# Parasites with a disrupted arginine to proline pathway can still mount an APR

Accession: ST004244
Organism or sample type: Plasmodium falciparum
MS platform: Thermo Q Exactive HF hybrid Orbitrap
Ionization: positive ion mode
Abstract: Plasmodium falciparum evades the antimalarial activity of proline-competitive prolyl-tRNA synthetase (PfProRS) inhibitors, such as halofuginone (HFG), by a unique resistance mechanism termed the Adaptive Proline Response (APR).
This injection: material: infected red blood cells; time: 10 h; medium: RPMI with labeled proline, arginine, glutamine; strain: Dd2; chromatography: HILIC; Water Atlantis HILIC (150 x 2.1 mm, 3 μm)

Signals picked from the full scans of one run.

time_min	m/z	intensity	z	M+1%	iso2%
9.17	118.086	3.4e8	1	6	-
9.17	156.042	2.7e7	1	5	-
9.17	140.068	1.1e7	1	6	-
9.19	119.090	1.8e7	-	-	-
9.20	156.042	1.9e7	1	4	-
9.20	167.013	3.6e6	-	-	-
9.20	125.986	8.7e6	-	-	-
9.22	186.221	1.1e7	1	13	-
9.24	118.086	6.5e7	-	-	-
9.25	125.986	6.7e6	-	-	-
9.26	125.986	7.5e6	-	-	-
9.26	198.185	4.4e6	-	-	-
9.27	118.086	3.0e7	1	0	-
9.28	198.185	4.2e6	-	-	-
9.29	125.986	6.3e6	-	-	-
9.31	198.185	4.1e6	-	-	-
9.31	118.086	1.9e7	1	5	-
9.32	294.197	5.5e6	1	12	-
9.32	118.086	2.3e7	1	5	-
9.32	125.986	6.4e6	-	-	-
9.33	177.119	1.2e8	1	6	-
9.34	144.102	8.4e6	-	-	-
9.34	125.986	5.0e6	-	-	-
9.34	178.122	7.6e6	-	-	-
9.36	353.230	5.7e6	1	11	1
9.36	198.185	4.3e6	-	-	-
9.37	177.119	1.6e8	1	0	-
9.37	144.102	8.2e7	-	-	-
9.37	178.122	9.4e6	1	8	-
9.37	175.119	5.2e6	-	-	-
9.37	199.101	3.9e6	-	-	-
9.37	118.086	1.4e7	-	-	-
9.37	198.185	4.3e6	-	-	-
9.39	320.213	1.3e7	1	14	1
9.40	144.102	1.6e8	1	7	-
9.42	156.077	8.2e6	-	-	-
9.42	198.185	4.2e6	-	-	-
9.43	118.086	1.1e7	-	-	-
9.43	144.102	1.1e8	1	0	-
9.44	118.071	6.4e6	-	-	-
9.44	198.185	4.3e6	-	-	-
9.44	135.097	1.0e7	1	5	-
9.45	118.071	1.3e7	-	-	-
9.45	186.221	1.1e7	-	-	-
9.46	156.077	1.3e7	-	-	-
9.46	117.087	4.7e6	-	-	-
9.48	144.102	3.8e7	1	4	-
9.48	118.071	1.9e7	1	5	-
9.48	156.076	1.2e7	-	-	-
9.48	118.086	8.3e6	-	-	-
9.48	125.986	4.1e6	-	-	-
9.48	135.097	2.6e7	1	5	-
9.48	118.071	2.1e7	1	4	-
9.48	117.087	6.2e6	1	4	1
9.49	117.087	6.3e6	-	-	-
9.50	144.102	1.7e7	-	-	-
9.51	125.986	4.0e6	-	-	-
9.55	118.071	1.0e7	-	-	-
9.55	147.112	6.1e6	-	-	-
9.56	118.086	4.5e6	-	-	-
9.56	198.185	4.1e6	-	-	-
9.58	214.089	3.3e7	-	-	-
9.59	177.119	3.2e7	-	-	-
9.59	130.086	6.2e6	1	6	-
9.59	147.113	1.9e7	1	6	-
9.59	198.185	4.4e6	-	-	-
9.63	229.154	2.4e7	-	-	-
9.63	118.071	3.9e6	-	-	-
9.64	135.097	4.9e6	-	-	-
9.65	144.102	4.9e6	-	-	-
9.65	229.154	3.1e7	1	12	1
9.72	198.185	4.5e6	1	13	-
9.77	144.102	1.1e7	1	8	-
9.80	144.102	1.1e7	1	0	-
9.82	122.071	6.0e6	-	-	-
9.82	265.111	3.4e7	-	-	-
9.83	122.071	7.8e6	1	6	-
9.83	266.114	5.6e6	1	6	5
9.84	198.185	4.5e6	1	14	-
9.92	229.154	3.7e6	-	-	-
9.95	198.185	4.6e6	-	-	-
10.03	186.221	1.1e7	-	-	-
10.06	241.154	2.2e7	1	13	1
10.10	198.185	4.4e6	-	-	-
10.21	198.185	4.6e6	-	-	-
10.24	186.221	1.1e7	-	-	-
10.28	198.185	4.6e6	-	-	-
10.35	198.185	4.6e6	1	13	-
10.35	186.221	1.1e7	-	-	-
10.41	229.154	1.0e7	-	-	-
10.45	229.154	1.7e7	1	12	1
10.46	198.185	4.5e6	-	-	-
10.49	236.079	4.5e6	1	10	7
10.50	198.123	1.2e7	1	10	-
10.64	258.109	4.7e7	1	8	1
10.64	241.154	1.7e7	1	14	-
10.64	280.091	8.8e6	1	9	1
10.64	296.065	5.0e6	1	9	7
10.64	104.107	4.7e6	-	-	-
10.64	198.185	4.7e6	-	-	-
10.65	104.107	4.2e6	-	-	-
10.67	186.221	1.2e7	-	-	-
10.70	214.089	3.2e7	-	-	-
10.83	198.185	4.5e6	-	-	-
10.94	186.221	1.1e7	-	-	-
10.97	186.221	1.1e7	-	-	-
10.97	198.185	4.4e6	-	-	-
10.99	246.181	3.8e6	-	-	-
11.01	186.221	1.1e7	-	-	-
11.01	246.181	4.5e6	1	11	1
11.07	214.089	2.9e7	-	-	-
11.09	198.185	4.5e6	-	-	-
11.09	186.221	1.1e7	-	-	-
11.15	242.641	2.2e7	2	25	-
11.18	186.221	1.1e7	-	-	-
11.37	186.221	1.1e7	-	-	-
11.39	214.089	3.1e7	-	-	-
11.39	189.159	1.1e7	-	-	-
11.40	198.185	4.6e6	1	13	1
11.43	189.159	1.7e7	1	10	-
11.45	186.221	1.1e7	-	-	-
11.53	179.128	8.1e6	2	19	-
11.56	179.630	7.1e6	-	-	-
11.60	179.128	8.2e7	2	20	-
11.60	357.248	3.5e7	1	19	2
11.67	198.185	4.6e6	1	12	-
11.69	186.221	1.2e7	-	-	-
11.73	186.221	1.1e7	-	-	-
11.79	198.185	4.7e6	1	13	-
11.83	186.221	1.2e7	1	0	-
11.87	369.248	6.5e6	1	18	2
11.88	185.128	1.4e7	2	20	-
11.88	214.089	3.4e7	-	-	-
12.11	198.185	4.6e6	-	-	-
12.16	198.185	4.5e6	-	-	-
12.18	186.221	1.1e7	-	-	-
12.24	186.221	1.1e7	1	0	-
12.24	214.089	3.1e7	-	-	-
12.29	186.221	1.2e7	-	-	-
12.30	198.185	4.6e6	-	-	-
12.46	198.185	4.5e6	1	0	-
12.67	198.185	4.7e6	1	13	-
12.83	186.221	1.2e7	-	-	-
13.17	186.221	1.2e7	-	-	-
13.24	186.221	1.2e7	-	-	-
13.30	198.185	4.5e6	1	12	-
13.37	186.221	1.2e7	-	-	-
13.49	198.185	4.7e6	-	-	-
13.50	186.221	1.3e7	-	-	-
13.51	214.089	4.0e7	-	-	-
13.70	186.221	1.3e7	-	-	-
13.70	198.185	4.5e6	-	-	-
13.73	198.185	4.3e6	1	13	1
13.88	186.221	1.3e7	-	-	-
13.99	198.185	4.5e6	-	-	-
14.07	198.185	4.4e6	1	13	-
14.15	198.185	4.6e6	-	-	-
14.21	186.221	1.3e7	-	-	-
14.33	198.185	4.5e6	1	13	-
14.34	186.221	1.3e7	1	1	-
14.47	198.185	4.4e6	-	-	-
14.52	186.221	1.3e7	-	-	-
14.54	214.089	4.0e7	-	-	-
14.61	198.185	4.5e6	1	14	-
14.77	186.221	1.3e7	-	-	-
14.80	186.221	1.3e7	-	-	-
14.85	186.221	1.3e7	-	-	-
14.87	186.221	1.3e7	-	-	-
14.98	198.185	4.5e6	1	13	-
15.07	198.185	4.5e6	1	14	1
15.07	186.221	1.3e7	1	0	-
15.23	186.221	1.3e7	-	-	-
15.24	198.185	4.5e6	-	-	-
15.39	206.152	5.3e6	2	24	-
15.39	198.185	4.3e6	-	-	-
15.43	186.221	1.4e7	-	-	-
15.43	198.185	4.6e6	1	13	1
